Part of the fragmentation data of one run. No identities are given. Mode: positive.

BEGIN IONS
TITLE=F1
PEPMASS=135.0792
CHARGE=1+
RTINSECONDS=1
68.038 2
81.045 1
83.025 4
84.032 13
93.045 100
94.053 80
95.061 2
107.050 1
107.086 2
109.040 1
135.079 65
END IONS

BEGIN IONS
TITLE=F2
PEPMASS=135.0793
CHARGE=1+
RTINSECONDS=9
56.038 1
68.038 2
83.025 3
84.033 13
93.045 100
94.053 79
95.061 1
107.049 2
107.086 2
109.040 1
135.079 65
END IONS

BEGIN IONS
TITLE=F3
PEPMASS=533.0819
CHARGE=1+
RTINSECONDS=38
98.976 27
116.986 12
146.996 11
161.012 27
177.007 12
189.007 17
210.992 12
219.018 41
229.002 82
237.028 54
247.012 24
271.012 21
297.028 11
355.033 56
373.044 100
505.085 48
523.098 79
533.081 39
END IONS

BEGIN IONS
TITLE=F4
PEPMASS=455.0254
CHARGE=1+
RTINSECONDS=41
83.049 2
117.033 6
135.044 13
145.028 8
163.038 100
164.042 6
216.959 2
234.968 12
252.978 28
276.976 9
280.928 2
302.994 7
312.978 2
326.994 4
330.989 6
363.015 3
391.009 4
409.019 26
END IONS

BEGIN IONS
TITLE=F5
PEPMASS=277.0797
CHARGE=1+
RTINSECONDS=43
84.961 5
189.009 5
250.277 6
253.881 11
277.080 100
END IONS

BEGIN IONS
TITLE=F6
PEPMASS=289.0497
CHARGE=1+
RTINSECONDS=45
56.966 16
84.960 9
132.081 3
174.023 10
192.033 25
206.050 8
210.043 5
215.049 10
217.065 19
222.044 3
233.060 12
235.075 21
238.040 2
243.044 7
261.055 100
279.065 73
284.071 2
289.050 6
END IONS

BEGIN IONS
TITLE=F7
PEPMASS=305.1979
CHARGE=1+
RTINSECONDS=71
70.066 6
72.082 22
90.977 7
91.964 11
98.060 8
117.070 7
157.074 6
177.055 13
197.990 6
231.149 8
232.133 7
249.161 6
253.879 6
270.159 9
305.197 100
END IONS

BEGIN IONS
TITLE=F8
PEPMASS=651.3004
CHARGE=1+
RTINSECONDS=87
53.948 3
122.058 8
179.914 4
262.142 4
310.982 4
329.147 52
369.140 6
499.251 14
619.284 4
651.299 100
END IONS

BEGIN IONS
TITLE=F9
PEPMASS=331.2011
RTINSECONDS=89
117.033 6
118.037 5
145.028 43
146.032 39
146.060 4
160.076 43
172.075 4
177.054 73
178.058 93
184.075 7
185.083 8
186.091 9
200.107 5
296.164 6
302.174 31
313.125 25
314.174 100
331.202 32
END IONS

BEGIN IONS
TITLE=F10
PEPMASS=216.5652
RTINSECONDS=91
56.966 36
117.034 14
135.068 38
145.028 70
177.032 15
177.055 100
186.038 49
192.033 60
202.049 7
210.044 40
END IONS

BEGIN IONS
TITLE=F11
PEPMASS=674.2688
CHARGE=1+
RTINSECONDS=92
74.883 2
122.058 3
140.068 33
250.089 3
275.153 2
278.730 2
299.134 3
327.132 11
329.147 15
352.116 4
369.143 6
522.222 5
584.280 3
674.267 100
END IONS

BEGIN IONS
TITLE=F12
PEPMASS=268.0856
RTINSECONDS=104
56.966 4
133.939 5
171.033 12
189.043 18
201.926 5
225.196 6
227.059 37
234.879 5
245.069 100
263.080 63
END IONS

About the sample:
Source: Solanum tuberosum
Instrument: Orbitrap
Material: tuber skin (periderm)
Extract: methanol with 1% acetic acid
Keywords: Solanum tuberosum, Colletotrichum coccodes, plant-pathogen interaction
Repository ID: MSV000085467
